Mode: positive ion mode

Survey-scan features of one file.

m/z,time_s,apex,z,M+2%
186.970,13,2.2e2,-,-
186.974,19,2.2e2,-,-
186.971,23,2.6e2,-,-
186.978,24,1.8e2,-,-
223.984,43,6.7e2,-,-
312.914,43,2.6e2,-,-
200.972,43,1.7e2,-,-
201.971,43,1.3e2,-,-
241.993,43,1.3e2,-,-
129.032,43,1.2e2,-,-
109.999,43,1.1e3,-,-
182.958,43,7.7e2,-,-
125.982,43,7.5e2,-,-
328.891,43,6.2e2,1,23
111.010,43,4.8e2,-,-
200.935,43,3.5e2,-,-
184.958,43,3.1e2,1,-
398.899,43,2.6e2,-,-
224.986,43,2.4e2,-,-
702.783,43,2.2e2,1,51
110.261,43,1.8e2,-,-
110.315,43,1.6e2,-,-
686.805,43,1.5e2,-,-
426.894,43,1.5e2,1,53
557.847,43,1.5e2,-,-
670.825,43,1.3e2,-,-
399.900,43,1.3e2,-,-
314.915,43,1.2e2,-,-
530.849,43,1.1e2,-,-
198.931,44,1.3e3,-,-
214.910,44,1.3e3,-,-
458.846,44,1.0e3,1,24
442.869,44,6.4e2,1,38
572.827,44,5.6e2,1,40
474.825,44,5.3e2,1,-
112.005,44,4.7e2,-,-
588.804,44,4.6e2,1,39
199.938,44,3.8e2,-,-
556.851,44,2.8e2,-,-
183.961,44,2.8e2,-,-
239.963,44,2.5e2,-,-
225.984,44,2.4e2,1,-
414.875,44,2.1e2,-,-
416.875,44,2.1e2,1,-
216.947,44,1.8e2,-,-
558.848,44,1.7e2,-,-
202.968,44,1.3e2,-,-
344.868,44,5.9e2,1,-
151.034,44,2.3e2,-,-
128.018,44,2.2e2,-,-
400.897,44,2.0e2,-,-
432.850,44,1.6e2,-,-
718.764,44,1.5e2,-,-
528.852,44,1.2e2,-,-
430.852,44,1.1e2,-,-
462.844,44,1.1e2,-,-
320.860,46,1.4e3,1,47
338.837,46,4.0e2,-,-
236.901,46,2.3e2,-,-
488.784,47,3.3e2,-,-
404.822,47,2.8e2,-,-
490.782,47,1.9e2,-,-
662.664,47,1.7e2,-,-
494.744,47,1.5e2,-,-
422.800,47,1.1e2,-,-
336.838,47,8.9e2,-,-
380.761,47,4.4e2,-,-
800.570,47,3.0e2,-,-
572.744,47,1.9e2,-,-
914.548,47,1.5e2,-,-
214.840,47,1.5e2,-,-
1084.476,47,1.4e2,-,-
916.544,47,1.3e2,-,-
1082.473,47,1.3e2,-,-
972.508,47,1.3e2,-,-
982.512,47,1.3e2,-,-
1184.431,47,1.0e2,-,-
632.646,48,4.0e2,-,-
504.760,48,3.8e2,-,-
716.607,48,3.7e2,-,-
548.688,48,3.1e2,-,-
588.723,48,2.3e2,-,-
756.643,48,2.0e2,-,-
656.706,48,2.0e2,-,-
1052.466,48,1.9e2,-,-
968.502,48,1.9e2,-,-
1008.507,48,1.6e2,-,-
946.548,48,1.6e2,-,-
862.588,48,1.4e2,-,-
1010.515,48,1.4e2,-,-
1220.401,48,1.3e2,-,-
1206.411,48,1.3e2,-,-
1000.507,48,1.3e2,-,-
1120.445,48,1.2e2,-,-
1290.374,48,1.2e2,-,-
1042.478,48,1.2e2,-,-
994.542,48,1.1e2,-,-
1040.498,48,1.1e2,-,-
590.725,48,1.1e2,-,-
658.704,48,1.1e2,-,-
